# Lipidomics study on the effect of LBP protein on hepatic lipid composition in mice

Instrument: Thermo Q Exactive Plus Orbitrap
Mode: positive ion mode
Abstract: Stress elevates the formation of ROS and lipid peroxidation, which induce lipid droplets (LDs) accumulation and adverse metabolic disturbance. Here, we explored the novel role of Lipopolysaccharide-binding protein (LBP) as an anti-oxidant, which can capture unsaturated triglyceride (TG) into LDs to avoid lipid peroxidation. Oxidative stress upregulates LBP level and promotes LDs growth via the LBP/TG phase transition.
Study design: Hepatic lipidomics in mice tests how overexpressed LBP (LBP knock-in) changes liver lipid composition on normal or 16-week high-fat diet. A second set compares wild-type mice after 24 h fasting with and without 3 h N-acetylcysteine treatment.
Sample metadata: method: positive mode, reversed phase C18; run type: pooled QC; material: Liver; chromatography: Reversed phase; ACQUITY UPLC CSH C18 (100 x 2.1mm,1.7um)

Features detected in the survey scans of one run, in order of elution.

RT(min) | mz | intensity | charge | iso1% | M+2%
2.61 | 364.2173 | 1.9e6 | - | - | -
2.61 | 432.2053 | 5.8e5 | - | - | -
2.63 | 650.4426 | 5.4e6 | 1 | 34 | 8
2.65 | 268.2647 | 6.1e5 | 1 | 20 | -
2.74 | 312.3637 | 6.2e5 | 1 | 25 | -
2.74 | 402.3960 | 5.9e5 | 1 | 25 | -
2.76 | 358.3694 | 3.4e6 | 1 | 26 | 3
2.79 | 300.2909 | 1.3e6 | 1 | 21 | -
2.85 | 428.3756 | 6.8e5 | 1 | 31 | -
2.85 | 638.4061 | 5.1e5 | 1 | 37 | -
2.88 | 676.4581 | 6.2e5 | 1 | 37 | -
2.90 | 562.3294 | 4.5e6 | 1 | 29 | 8
2.90 | 1069.7231 | 2.9e6 | 1 | 56 | 15
2.90 | 614.3443 | 1.8e6 | 1 | 31 | -
2.90 | 644.3230 | 5.8e5 | 1 | 36 | -
2.92 | 608.3269 | 1.8e6 | 1 | 33 | 9
2.92 | 543.3467 | 1.1e6 | 2 | 70 | -
2.92 | 554.3390 | 4.9e5 | 2 | 77 | -
2.94 | 269.2275 | 1.0e7 | 1 | 22 | 2
2.94 | 1047.7403 | 2.5e6 | 1 | 57 | 21
2.94 | 287.2381 | 7.5e5 | 1 | 27 | -
2.94 | 535.5216 | 6.0e5 | - | - | -
2.97 | 354.3379 | 7.5e5 | 1 | 35 | -
2.97 | 627.4741 | 5.3e5 | 1 | 45 | -
2.97 | 316.3222 | 4.7e5 | - | - | -
2.99 | 511.5221 | 1.0e7 | 1 | 37 | 5
2.99 | 297.2912 | 1.3e6 | 1 | 18 | -
2.99 | 622.4113 | 9.4e5 | - | - | -
2.99 | 336.3273 | 5.0e5 | 1 | 20 | -
3.01 | 550.3891 | 4.6e6 | 1 | 34 | 6
3.01 | 373.2129 | 7.3e5 | - | - | -
3.01 | 367.1960 | 6.7e5 | - | - | -
3.01 | 435.1838 | 6.6e5 | - | - | -
3.01 | 371.1027 | 6.1e5 | 1 | 34 | 29
3.04 | 554.1781 | 1.3e6 | 1 | 50 | 37
3.04 | 376.3202 | 4.7e5 | - | - | -
3.04 | 572.3705 | 4.4e5 | - | - | -
3.05 | 370.3693 | 5.8e5 | - | - | -
3.05 | 522.3245 | 5.5e5 | 2 | 39 | -
3.05 | 285.2220 | 4.6e5 | - | - | -
3.08 | 537.5377 | 1.2e7 | 1 | 40 | 8
3.08 | 1006.6962 | 7.7e5 | - | - | -
3.08 | 566.2789 | 7.1e5 | - | - | -
3.10 | 504.3082 | 7.2e6 | 1 | 31 | 7
3.10 | 526.2906 | 1.9e6 | 1 | 22 | -
3.10 | 482.3592 | 5.1e5 | - | - | -
3.12 | 985.6278 | 8.9e5 | 1 | 58 | -
3.12 | 561.5379 | 8.4e5 | 1 | 42 | -
3.12 | 588.2612 | 6.1e5 | - | - | -
3.12 | 301.5428 | 5.2e5 | - | - | -
3.12 | 501.2995 | 5.1e5 | 2 | 65 | -
3.12 | 801.5462 | 4.9e5 | - | - | -
3.12 | 623.4145 | 4.5e5 | - | - | -
3.12 | 1001.5932 | 4.4e5 | - | - | -
3.14 | 963.6452 | 8.7e6 | 1 | 52 | 18
3.14 | 341.3062 | 1.9e6 | 1 | 22 | -
3.14 | 464.3153 | 1.7e6 | 1 | 26 | -
3.14 | 1005.6927 | 1.7e6 | - | - | -
3.14 | 541.9138 | 5.3e5 | 2 | 90 | -
3.16 | 247.2431 | 7.4e6 | 1 | 20 | -
3.16 | 270.3166 | 4.7e6 | 1 | 18 | -
3.16 | 305.2658 | 1.7e6 | - | - | -
3.16 | 240.2330 | 1.4e6 | - | - | -
3.16 | 382.2053 | 9.5e5 | - | - | -
3.16 | 212.2019 | 9.3e5 | - | - | -
3.16 | 407.2597 | 6.7e5 | - | - | -
3.16 | 1444.9614 | 6.6e5 | 1 | 113 | -
3.16 | 281.7131 | 4.9e5 | - | - | -
3.18 | 508.3421 | 2.2e6 | 1 | 31 | -
3.18 | 647.5068 | 1.9e6 | 1 | 47 | -
3.18 | 226.2174 | 1.7e6 | - | - | -
3.18 | 690.4740 | 8.2e5 | - | - | -
3.18 | 468.4071 | 6.1e5 | - | - | -
3.18 | 612.1863 | 4.3e5 | - | - | -
3.20 | 282.3093 | 1.2e6 | - | - | -
3.20 | 434.2207 | 9.2e5 | 1 | 27 | -
3.20 | 301.5464 | 7.2e5 | - | - | -
3.20 | 502.2088 | 4.3e5 | - | - | -
3.22 | 367.2366 | 7.5e5 | - | - | -
3.27 | 353.2679 | 8.4e5 | - | - | -
3.27 | 678.4731 | 7.6e5 | - | - | -
3.27 | 881.7601 | 5.2e5 | - | - | -
3.31 | 411.1836 | 8.2e5 | 1 | 22 | -
3.31 | 692.4569 | 5.3e5 | - | - | -
3.31 | 441.2553 | 4.8e5 | 1 | 30 | -
3.31 | 343.1955 | 4.7e5 | - | - | -
3.33 | 424.2840 | 8.5e5 | 1 | 34 | 29
3.33 | 266.1737 | 6.7e5 | - | - | -
3.33 | 271.2279 | 6.0e5 | - | - | -
3.33 | 226.1810 | 5.2e5 | - | - | -
3.33 | 624.4690 | 4.7e5 | 1 | 37 | -
3.35 | 304.2621 | 8.0e6 | - | - | -
3.35 | 408.3100 | 7.6e6 | 1 | 24 | 4
3.35 | 228.1969 | 4.7e6 | 1 | 13 | -
3.35 | 366.2331 | 3.1e6 | - | - | -
3.35 | 250.1789 | 1.3e6 | - | - | -
3.35 | 284.2953 | 6.6e5 | - | - | -
3.37 | 694.4685 | 7.5e5 | 1 | 41 | -
3.40 | 585.5355 | 7.9e5 | - | - | -
3.42 | 384.3640 | 2.4e6 | 1 | 36 | -
